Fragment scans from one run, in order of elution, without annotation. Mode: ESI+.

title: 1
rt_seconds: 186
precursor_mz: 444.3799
MZ: [59.063,83.086,100.113,277.215,309.209,310.213,315.181,324.231,384.253,399.251,427.306,444.380]
RelativeIntensity: [149,48,369,37,299,999,133,60,139,44,215,628]

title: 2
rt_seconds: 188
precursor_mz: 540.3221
MZ: [88.113,344.948,383.245,406.184,480.228,481.218,523.406,540.324]
RelativeIntensity: [874,54,71,137,987,32,100,999]

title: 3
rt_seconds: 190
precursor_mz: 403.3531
MZ: [59.063,95.087,100.112,101.060,101.119,131.089,163.145,181.166,193.162,211.093,211.169,228.190,244.184,320.209,342.975,343.142,368.305,368.328,385.236,386.319,386.337,403.353]
RelativeIntensity: [999,36,74,75,50,57,47,67,57,72,54,56,187,111,46,92,95,95,73,194,203,782]

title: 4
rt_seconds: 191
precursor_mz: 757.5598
MZ: [367.282,413.267,757.558]
RelativeIntensity: [39,999,210]

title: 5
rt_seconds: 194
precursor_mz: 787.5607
MZ: [309.204,367.288,383.247,397.290,401.262,443.257,727.539,787.556]
RelativeIntensity: [69,101,32,37,46,999,219,671]

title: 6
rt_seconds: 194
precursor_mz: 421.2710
MZ: [113.000,169.025,198.956,256.966,256.998,257.020,298.898,300.967,300.985,326.046,338.977,361.046,421.274]
RelativeIntensity: [251,999,69,50,136,65,31,31,58,36,83,90,873]

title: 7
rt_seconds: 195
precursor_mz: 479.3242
MZ: [59.063,88.113,89.116,479.322]
RelativeIntensity: [317,999,227,973]

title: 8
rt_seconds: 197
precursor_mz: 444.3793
MZ: [59.064,89.069,100.112,102.138,133.085,147.082,175.918,203.127,217.960,277.224,310.215,315.181,427.315,444.383]
RelativeIntensity: [338,14,23,54,22,14,10,16,23,42,61,90,135,999]

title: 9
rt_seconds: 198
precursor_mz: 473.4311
MZ: [88.079,88.113,301.147,413.266,414.271,473.434]
RelativeIntensity: [89,999,56,375,65,955]

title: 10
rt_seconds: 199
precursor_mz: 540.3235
MZ: [88.114,400.975,505.091,540.325]
RelativeIntensity: [675,35,48,999]

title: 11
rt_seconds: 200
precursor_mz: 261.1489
MZ: [54.990,98.976,99.979,102.969,113.063,140.002,140.966,141.006,141.042,158.996,159.032,159.998,160.039,200.060,201.027,201.061,201.069,201.099,220.093,226.154,244.116]
RelativeIntensity: [72,999,174,34,31,205,46,197,153,186,215,100,169,65,38,65,86,40,54,36,47]

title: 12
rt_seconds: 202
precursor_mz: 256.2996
MZ: [77.042,84.082,85.046,89.063,95.086,105.032,113.951,123.050,127.087,133.088,133.100,154.979,163.075,164.114,173.126,177.110,195.124,195.952,196.009,239.126,239.149,256.300]
RelativeIntensity: [14,15,26,75,16,89,94,45,21,66,14,166,241,16,22,57,23,17,60,47,374,999]

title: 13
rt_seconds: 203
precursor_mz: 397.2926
MZ: [88.114,155.029,173.042,256.954,274.955,276.926,285.159,285.170,397.292]
RelativeIntensity: [35,223,398,20,83,42,21,85,999]

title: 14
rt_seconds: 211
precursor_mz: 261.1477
MZ: [54.991,83.000,96.957,98.976,99.979,139.005,140.003,140.960,141.004,141.040,158.995,159.032,159.047,160.000,160.035,177.045,200.058,201.027,201.062,201.097,220.094]
RelativeIntensity: [48,45,33,999,282,34,263,31,214,194,126,196,34,165,183,34,82,55,187,42,40]

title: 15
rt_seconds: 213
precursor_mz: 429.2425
MZ: [102.127,103.130,131.033,147.073,327.818,341.034,369.012,429.244]
RelativeIntensity: [23,16,18,19,56,86,60,999]

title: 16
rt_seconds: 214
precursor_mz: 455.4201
MZ: [88.116,395.182,413.251,413.269,414.271,455.426]
RelativeIntensity: [59,42,36,90,999,172]

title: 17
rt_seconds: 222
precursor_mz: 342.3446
MZ: [57.071,59.063,88.113,180.976,240.991,284.295,296.336,314.341,324.329,325.181,325.220,325.323,342.341]
RelativeIntensity: [25,447,45,31,21,563,37,357,166,34,20,24,999]

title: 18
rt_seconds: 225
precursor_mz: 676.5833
MZ: [284.295,285.298,286.310,676.580]
RelativeIntensity: [186,240,999,137]

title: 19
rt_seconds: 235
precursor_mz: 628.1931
MZ: [207.032,223.064,266.999,281.051,297.082,341.018,355.069,371.101,429.089,445.120,593.157,611.168,628.195]
RelativeIntensity: [88,228,224,205,70,195,944,999,157,257,71,52,615]

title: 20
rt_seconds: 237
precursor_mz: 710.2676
MZ: [83.087,100.113,135.064,197.077,320.258,356.360,413.261,525.031,536.993,537.021,599.027,599.050,615.067,648.172,675.114,693.098,710.276]
RelativeIntensity: [19,121,223,114,22,31,25,143,68,579,194,112,279,21,32,99,999]

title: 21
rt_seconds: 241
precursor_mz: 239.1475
MZ: [88.116,89.060,89.118,102.126,105.036,119.084,123.080,127.052,128.033,155.048,160.997,163.076,170.079,180.984,194.165,197.091,197.112,204.127,221.111,221.157,222.128,222.160]
RelativeIntensity: [162,130,208,98,618,90,107,365,164,142,157,999,126,130,77,343,155,79,123,184,82,247]

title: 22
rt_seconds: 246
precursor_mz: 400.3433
MZ: [88.113,121.066,165.090,199.074,209.116,271.156,300.161,383.282,400.345]
RelativeIntensity: [750,62,60,52,37,358,65,290,999]

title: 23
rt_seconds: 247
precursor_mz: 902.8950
MZ: [767.289,768.292,808.326,885.367,886.369]
RelativeIntensity: [31,46,36,334,999]

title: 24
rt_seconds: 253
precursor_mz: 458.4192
MZ: [88.114,155.031,156.038,173.042,174.044,285.165,286.171,315.182,397.294,398.297,441.324,458.419]
RelativeIntensity: [641,47,32,88,47,73,98,40,120,999,34,608]

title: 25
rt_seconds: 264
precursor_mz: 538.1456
MZ: [191.000,207.032,223.064,265.021,281.051,297.083,299.061,415.038,503.104,521.119,538.146]
RelativeIntensity: [34,618,981,37,999,141,149,38,122,393,384]

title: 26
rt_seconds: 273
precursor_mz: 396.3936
MZ: [59.063,88.109,100.115,101.060,102.127,151.034,154.033,169.903,172.046,172.064,185.160,229.075,229.967,295.179,336.115,336.180,338.343,351.355,361.308,379.303,379.339]
RelativeIntensity: [999,119,44,56,90,55,52,104,47,47,109,40,40,31,49,49,94,83,51,52,121]

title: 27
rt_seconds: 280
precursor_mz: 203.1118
MZ: [60.047,82.999,84.967,101.009,101.949,101.957,142.988,143.019,143.032,143.057,161.094,161.970,175.076,186.120]
RelativeIntensity: [44,999,70,798,86,67,68,305,113,819,96,54,50,52]

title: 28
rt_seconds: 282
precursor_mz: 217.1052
MZ: [54.994,98.976,114.916,115.965,129.073,138.956,155.073,157.017,217.108]
RelativeIntensity: [25,679,49,37,26,27,71,270,999]

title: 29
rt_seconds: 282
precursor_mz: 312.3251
MZ: [84.074,85.028,88.115,102.129,121.064,139.112,149.025,161.096,165.056,183.102,193.120,221.115,228.232,239.129,239.153,253.147,277.182,278.175,294.218,295.191,295.228,312.328]
RelativeIntensity: [18,15,34,22,54,13,25,22,14,194,33,120,15,30,27,12,16,21,13,250,30,999]

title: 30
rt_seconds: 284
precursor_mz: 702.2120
MZ: [207.032,223.063,266.999,281.050,297.082,315.090,341.017,355.069,371.101,429.089,445.120,463.125,503.106,519.135,651.137,667.175,702.211]
RelativeIntensity: [53,134,136,227,87,28,310,655,592,444,391,21,23,33,23,126,999]

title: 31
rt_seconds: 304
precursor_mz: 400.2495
MZ: [88.113,121.064,133.086,165.089,257.964,271.154,300.168,339.966,383.281,400.250]
RelativeIntensity: [999,32,40,39,38,169,39,57,192,624]

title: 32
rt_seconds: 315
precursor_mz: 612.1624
MZ: [207.032,223.064,265.021,266.999,281.051,297.082,299.062,355.070,371.102,373.082,595.135,612.161]
RelativeIntensity: [119,205,33,48,999,529,79,699,52,63,198,539]

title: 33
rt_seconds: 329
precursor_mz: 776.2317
MZ: [147.065,207.033,223.063,266.999,281.051,297.083,341.018,355.071,371.101,389.111,415.037,429.089,445.120,503.106,519.139,741.190,776.231]
RelativeIntensity: [14,22,64,74,189,60,170,438,421,26,30,219,238,170,58,203,999]

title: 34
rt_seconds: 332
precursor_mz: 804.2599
MZ: [341.025,413.264,414.269,804.260]
RelativeIntensity: [17,317,284,999]

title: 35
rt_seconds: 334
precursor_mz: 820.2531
MZ: [59.064,59.070,371.105,429.247,741.232,758.240,802.176,803.147,817.993,820.254]
RelativeIntensity: [41,5,19,10,7,20,28,14,7,999]

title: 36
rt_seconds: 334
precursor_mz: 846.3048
MZ: [88.116,266.009,456.323,661.623,721.065,763.162,784.703,811.215]
RelativeIntensity: [782,362,119,999,298,307,777,316]

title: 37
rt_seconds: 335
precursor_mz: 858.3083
MZ: [88.119,100.112,522.971,534.961,555.091,596.983,597.019,685.028,685.056,685.078,685.093,751.084,752.336,763.494,798.143,798.331,858.312]
RelativeIntensity: [45,126,88,380,91,142,47,51,373,25,51,192,80,53,109,55,999]

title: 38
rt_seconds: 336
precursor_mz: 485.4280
MZ: [59.063,88.114,230.914,240.236,270.314,356.195,380.270,397.295,412.255,412.278,425.275,425.315,425.345,427.286,467.190,467.377,468.332,468.411,485.428]
RelativeIntensity: [348,22,10,11,11,15,13,34,37,35,11,37,11,28,11,15,35,11,999]

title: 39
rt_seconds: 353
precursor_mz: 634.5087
MZ: [88.113,133.086,291.227,413.259,512.854,537.424,556.853,575.028,576.381,599.340,617.421,634.503]
RelativeIntensity: [428,14,14,37,18,23,14,15,24,15,70,999]

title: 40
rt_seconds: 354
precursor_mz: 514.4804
MZ: [88.114,102.122,133.086,259.237,328.202,413.266,454.198,454.860,456.358,497.368,497.400,514.474]
RelativeIntensity: [999,75,49,46,51,474,75,90,30,63,47,517]

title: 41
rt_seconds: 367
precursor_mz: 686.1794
MZ: [207.032,223.064,266.998,281.051,297.081,341.017,355.069,371.100,373.083,429.091,441.330,523.473,686.182]
RelativeIntensity: [62,121,62,246,101,67,566,303,33,145,23,32,999]

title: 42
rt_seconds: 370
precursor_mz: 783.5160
MZ: [359.199,393.317,408.997,471.338,543.175,543.201,579.500,579.534,580.537,581.556,715.430,715.476,722.416,723.584,723.612,766.545,783.528]
RelativeIntensity: [38,127,41,44,79,47,37,999,87,73,147,113,54,236,102,84,982]

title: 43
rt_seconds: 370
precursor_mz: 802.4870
MZ: [223.972,445.206,532.233,579.528,715.460,772.513,772.983,802.494]
RelativeIntensity: [24,145,179,45,507,29,20,999]

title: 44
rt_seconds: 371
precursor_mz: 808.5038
MZ: [451.216,538.250,580.527,721.476,808.512]
RelativeIntensity: [42,43,22,385,999]

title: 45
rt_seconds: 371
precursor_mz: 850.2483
MZ: [100.114,207.033,221.083,223.064,266.999,281.051,297.083,341.019,355.071,371.102,415.037,429.088,445.120,503.108,519.141,577.124,579.535,790.500,815.216,850.252]
RelativeIntensity: [16,18,13,33,54,119,34,117,428,311,20,169,191,54,32,27,121,97,155,999]

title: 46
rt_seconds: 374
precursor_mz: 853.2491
MZ: [341.017,355.065,356.072,357.063,358.070,371.104,372.101,373.096,374.098,429.090,431.079,445.124,446.111,447.115,448.118,579.535,580.535,581.528,790.502,793.504,818.203,853.247]
RelativeIntensity: [48,92,110,66,54,76,57,60,57,32,33,36,55,49,32,73,129,35,66,73,93,999]

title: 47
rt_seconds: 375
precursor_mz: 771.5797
MZ: [579.533,580.537,581.539,582.544,754.541,754.569,771.582]
RelativeIntensity: [40,392,302,999,55,77,230]

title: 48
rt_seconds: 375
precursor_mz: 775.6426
MZ: [184.074,717.591,775.640]
RelativeIntensity: [230,999,149]

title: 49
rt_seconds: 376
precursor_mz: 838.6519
MZ: [88.114,88.125,100.109,304.027,534.538,539.276,557.509,579.535,653.543,680.493,718.601,726.993,739.569,740.577,756.529,756.550,780.580,786.512,787.061,821.015,830.012,838.651]
RelativeIntensity: [38,20,17,10,18,32,37,61,75,15,16,11,16,153,38,16,11,16,27,17,11,999]

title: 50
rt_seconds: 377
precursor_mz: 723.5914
MZ: [510.522,534.523,540.531,664.523,723.599]
RelativeIntensity: [22,13,135,304,999]

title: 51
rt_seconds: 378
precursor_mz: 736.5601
MZ: [264.273,294.281,458.230,469.805,516.516,517.506,534.525,535.539,579.530,611.257,652.431,696.464,697.463,707.024,707.528,734.214,736.561]
RelativeIntensity: [11,22,6,29,94,8,87,6,7,6,7,32,7,69,26,11,999]

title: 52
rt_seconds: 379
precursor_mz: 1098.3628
MZ: [556.506,680.500,681.505,739.572,740.576,741.585,1098.364]
RelativeIntensity: [67,209,73,999,488,34,633]

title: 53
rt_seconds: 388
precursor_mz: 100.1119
MZ: [55.058,83.087,100.114]
RelativeIntensity: [999,745,870]

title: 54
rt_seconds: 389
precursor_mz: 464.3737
MZ: [74.099,149.027,171.136,190.997,447.089,447.119]
RelativeIntensity: [999,38,216,65,67,166]

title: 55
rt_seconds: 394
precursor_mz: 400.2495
MZ: [88.113,121.065,165.091,271.154,299.156,339.968,383.282,400.248]
RelativeIntensity: [999,48,44,269,40,56,351,456]

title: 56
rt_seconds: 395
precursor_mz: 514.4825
MZ: [88.113,89.058,124.071,133.084,328.208,329.197,413.266,423.224,451.396,454.201,454.342,454.803,454.875,461.449,479.441,479.453,479.478,497.333,497.384,497.406,497.448,514.479]
RelativeIntensity: [947,58,84,84,86,101,572,46,47,83,107,48,48,60,61,55,55,62,87,87,199,999]

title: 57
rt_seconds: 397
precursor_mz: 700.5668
MZ: [185.079,313.279,413.293,427.306,441.323,455.330,509.463,523.465,523.487,537.489,551.502,640.909,665.541,700.570]
RelativeIntensity: [50,70,81,268,118,92,27,62,58,765,96,39,49,999]

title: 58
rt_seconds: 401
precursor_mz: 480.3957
MZ: [88.112,89.116,372.970,480.395]
RelativeIntensity: [999,276,31,773]

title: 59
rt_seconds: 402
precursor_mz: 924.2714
MZ: [207.031,221.084,223.064,266.998,281.051,297.082,341.018,355.070,371.102,415.038,429.089,445.120,503.108,519.139,577.127,651.144,889.232,924.269]
RelativeIntensity: [12,14,23,42,81,23,109,318,287,15,264,183,40,35,11,13,166,999]

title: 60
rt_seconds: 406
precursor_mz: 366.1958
MZ: [88.113,201.047,279.095,306.158,349.290]
RelativeIntensity: [294,151,999,42,63]

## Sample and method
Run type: standard
Material: lipid standards
Title: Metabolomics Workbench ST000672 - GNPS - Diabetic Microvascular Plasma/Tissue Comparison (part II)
